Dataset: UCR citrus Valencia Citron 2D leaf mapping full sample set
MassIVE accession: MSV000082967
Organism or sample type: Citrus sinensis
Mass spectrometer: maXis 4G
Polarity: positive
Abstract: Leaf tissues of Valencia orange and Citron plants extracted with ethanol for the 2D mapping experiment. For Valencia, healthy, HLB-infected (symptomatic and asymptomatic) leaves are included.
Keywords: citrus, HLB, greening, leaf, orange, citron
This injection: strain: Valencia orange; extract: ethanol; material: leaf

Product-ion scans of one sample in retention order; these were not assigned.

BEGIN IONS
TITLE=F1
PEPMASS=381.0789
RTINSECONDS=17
119.079 8
128.044 7
138.060 9
144.100 5
147.024 8
148.041 6
148.072 6
149.959 4
150.054 13
157.047 7
159.966 7
170.966 4
172.947 4
174.972 9
175.048 8
175.106 7
176.070 37
184.994 7
201.039 6
221.125 16
230.957 4
248.966 6
277.985 10
280.079 8
338.122 4
381.077 100
END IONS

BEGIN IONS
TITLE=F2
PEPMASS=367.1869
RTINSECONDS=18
131.038 4
147.030 4
158.974 6
160.075 18
172.976 6
173.042 4
185.045 22
189.105 4
203.050 14
262.059 5
314.046 5
322.134 14
337.173 8
349.073 5
365.105 100
367.192 87
END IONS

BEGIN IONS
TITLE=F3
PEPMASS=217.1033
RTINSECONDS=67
85.026 16
113.055 8
131.909 11
173.170 9
176.960 5
195.074 11
217.105 100
END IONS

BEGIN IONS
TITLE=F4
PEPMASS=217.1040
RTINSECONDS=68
105.030 10
154.019 7
158.081 5
161.009 6
188.936 7
193.963 5
199.187 5
202.111 4
207.033 7
208.000 4
209.072 11
217.104 100
END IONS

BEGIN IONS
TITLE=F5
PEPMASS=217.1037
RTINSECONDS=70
98.974 6
105.036 10
116.982 8
125.987 5
158.993 7
186.033 10
193.002 6
217.102 100
END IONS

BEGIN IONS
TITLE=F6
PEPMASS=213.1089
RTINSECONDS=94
129.049 8
166.035 6
175.027 6
201.104 10
203.082 9
213.106 100
END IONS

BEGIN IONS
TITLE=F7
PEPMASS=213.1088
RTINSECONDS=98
149.129 4
172.961 2
196.146 3
211.089 1
213.108 100
END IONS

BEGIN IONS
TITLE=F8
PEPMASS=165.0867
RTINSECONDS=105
80.944 6
121.052 11
124.981 7
125.985 12
129.012 8
142.955 6
143.996 8
146.958 5
165.088 100
END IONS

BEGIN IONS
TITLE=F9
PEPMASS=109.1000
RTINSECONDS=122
81.068 8
87.003 9
87.502 4
97.513 5
98.512 20
109.100 100
END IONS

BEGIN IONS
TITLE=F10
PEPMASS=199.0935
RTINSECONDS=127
109.093 9
113.959 5
115.955 9
133.968 6
158.970 8
177.983 6
183.148 7
199.094 100
END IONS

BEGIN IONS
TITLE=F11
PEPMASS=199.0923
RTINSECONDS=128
89.938 5
128.951 6
128.990 11
156.968 8
158.954 9
176.012 6
181.124 8
199.094 100
END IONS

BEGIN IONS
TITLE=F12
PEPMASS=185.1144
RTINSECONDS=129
117.934 10
118.957 6
124.033 5
128.936 7
142.955 8
143.991 6
145.929 14
163.932 6
167.100 8
176.975 11
177.020 16
185.112 100
END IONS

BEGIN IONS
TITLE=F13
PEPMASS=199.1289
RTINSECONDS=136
125.002 7
127.074 8
128.949 9
146.941 10
156.988 8
159.063 6
174.966 8
181.125 8
196.947 8
199.129 100
END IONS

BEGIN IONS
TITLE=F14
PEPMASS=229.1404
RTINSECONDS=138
95.086 7
127.050 10
135.027 7
137.096 8
140.956 5
141.967 5
145.929 12
159.969 7
162.904 5
176.014 6
183.069 10
186.950 5
205.064 5
207.017 7
224.019 8
229.140 100
END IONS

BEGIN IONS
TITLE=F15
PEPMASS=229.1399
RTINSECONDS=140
109.056 5
128.959 7
145.928 6
181.948 4
183.129 4
205.012 6
227.127 13
229.143 100
END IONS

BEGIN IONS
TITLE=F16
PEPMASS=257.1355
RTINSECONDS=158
102.064 10
115.961 10
123.112 11
127.895 12
130.999 10
133.086 9
136.935 15
152.025 13
160.975 11
161.011 13
162.003 11
166.896 10
168.051 10
172.071 10
179.051 16
182.995 12
187.008 12
190.095 10
199.106 11
218.994 13
226.896 11
226.927 11
237.883 10
241.141 10
242.116 23
248.904 11
251.049 10
257.133 100
END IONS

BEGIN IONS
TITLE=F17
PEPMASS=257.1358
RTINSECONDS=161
93.069 10
136.919 10
136.987 10
144.944 10
196.930 8
218.891 8
257.132 100
END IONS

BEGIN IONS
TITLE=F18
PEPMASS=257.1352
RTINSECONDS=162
134.960 6
140.998 8
144.978 7
151.095 7
159.139 9
176.978 6
186.973 6
191.073 5
200.973 6
201.979 7
205.858 6
208.033 8
215.016 6
218.019 5
220.067 15
220.111 3
235.081 12
237.126 6
239.127 4
247.038 6
255.112 9
257.138 100
END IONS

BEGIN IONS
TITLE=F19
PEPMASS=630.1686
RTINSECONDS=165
85.026 23
129.054 11
147.066 9
153.016 27
177.053 14
201.001 6
227.967 6
301.068 9
303.084 100
304.085 17
327.086 5
331.100 10
341.034 9
345.096 8
359.035 12
360.057 6
377.050 9
395.071 6
449.147 8
450.433 5
465.137 25
476.110 27
476.148 7
477.125 11
478.113 8
503.081 5
523.139 5
630.177 11
END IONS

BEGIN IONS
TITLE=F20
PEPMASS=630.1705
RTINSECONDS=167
85.025 5
143.000 5
147.067 6
148.069 7
153.014 20
177.051 15
195.029 5
263.061 9
303.086 100
304.090 34
325.072 6
331.065 5
331.097 7
341.032 16
359.048 12
377.054 18
395.066 11
413.127 6
431.128 12
445.067 6
449.144 12
455.059 6
465.138 16
476.115 52
477.099 8
503.095 9
504.085 7
630.170 18
END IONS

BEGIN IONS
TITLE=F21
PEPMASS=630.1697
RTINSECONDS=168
147.067 12
151.041 9
151.079 14
153.017 20
177.051 14
195.033 18
219.014 10
301.065 13
303.083 100
303.151 9
304.088 46
326.079 10
331.100 20
332.075 9
340.069 9
359.038 23
377.054 26
395.058 11
450.149 11
465.070 11
465.137 10
476.115 26
477.118 26
478.106 10
483.102 26
503.086 10
595.110 9
630.166 17
END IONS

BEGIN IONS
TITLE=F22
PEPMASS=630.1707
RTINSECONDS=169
111.043 22
129.060 43
147.065 25
153.018 27
153.053 29
167.010 24
172.104 22
175.035 30
177.049 46
221.041 28
256.015 25
263.051 28
285.009 20
286.045 92
301.073 100
303.081 85
323.020 32
323.052 53
334.086 38
366.918 23
427.511 28
449.130 25
451.931 27
463.124 47
467.147 25
476.040 31
485.097 23
609.163 30
END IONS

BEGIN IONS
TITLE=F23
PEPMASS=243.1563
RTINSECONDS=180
109.067 9
113.051 11
117.957 6
196.966 8
200.961 11
241.009 11
243.155 100
END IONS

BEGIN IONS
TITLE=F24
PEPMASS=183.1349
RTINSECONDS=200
90.945 15
96.972 8
125.967 6
130.948 9
130.963 9
140.995 8
141.959 5
142.960 6
150.027 9
156.145 9
159.965 10
164.984 5
165.135 6
176.982 5
177.980 8
183.136 100
END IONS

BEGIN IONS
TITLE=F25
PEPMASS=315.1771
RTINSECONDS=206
101.019 5
105.031 7
109.067 12
111.080 8
129.105 8
147.097 6
149.056 31
161.035 7
161.055 8
168.104 10
169.097 6
172.944 5
177.056 5
191.022 8
199.003 9
199.076 9
200.121 5
202.104 7
225.103 8
226.029 9
228.020 7
241.145 9
280.047 6
281.923 9
287.949 7
295.016 6
299.068 8
315.179 100
END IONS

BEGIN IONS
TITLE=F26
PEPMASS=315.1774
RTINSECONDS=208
102.086 4
105.031 15
123.113 3
134.955 4
145.025 4
149.054 6
177.051 10
184.874 4
188.985 8
189.086 5
197.864 4
202.104 3
220.953 4
220.998 5
234.010 3
242.050 5
251.937 5
253.035 5
270.164 6
272.164 5
275.028 5
277.915 3
280.142 5
287.092 4
290.016 4
305.092 4
307.916 3
315.178 100
END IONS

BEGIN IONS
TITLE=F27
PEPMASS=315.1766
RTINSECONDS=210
149.062 11
202.103 6
219.077 6
255.064 4
272.887 5
273.119 13
273.965 9
292.145 6
299.261 10
315.178 100
END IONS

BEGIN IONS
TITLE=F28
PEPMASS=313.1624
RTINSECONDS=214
119.015 8
132.063 6
176.018 6
177.056 9
178.991 5
201.009 7
202.039 6
203.049 5
204.113 8
205.013 4
219.902 7
219.932 4
226.990 8
229.986 5
243.147 7
248.918 4
250.093 4
250.949 6
255.052 8
260.034 7
267.918 4
270.002 8
279.043 5
280.944 8
291.155 5
297.059 5
299.177 5
313.163 100
END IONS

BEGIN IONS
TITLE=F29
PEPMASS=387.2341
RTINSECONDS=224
82.072 1
105.027 1
114.096 2
149.052 1
176.144 1
177.018 1
178.058 1
192.910 1
195.053 1
198.074 1
199.091 1
209.068 1
268.163 1
271.987 1
284.077 1
297.779 1
297.803 1
303.912 1
331.068 1
331.155 1
350.281 1
355.935 1
368.270 1
369.273 2
373.204 1
376.066 1
385.210 1
387.234 100
END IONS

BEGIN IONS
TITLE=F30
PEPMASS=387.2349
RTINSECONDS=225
173.054 4
186.133 4
193.138 2
221.990 4
223.002 3
242.986 6
253.053 2
309.114 3
343.188 2
354.687 2
387.236 100
END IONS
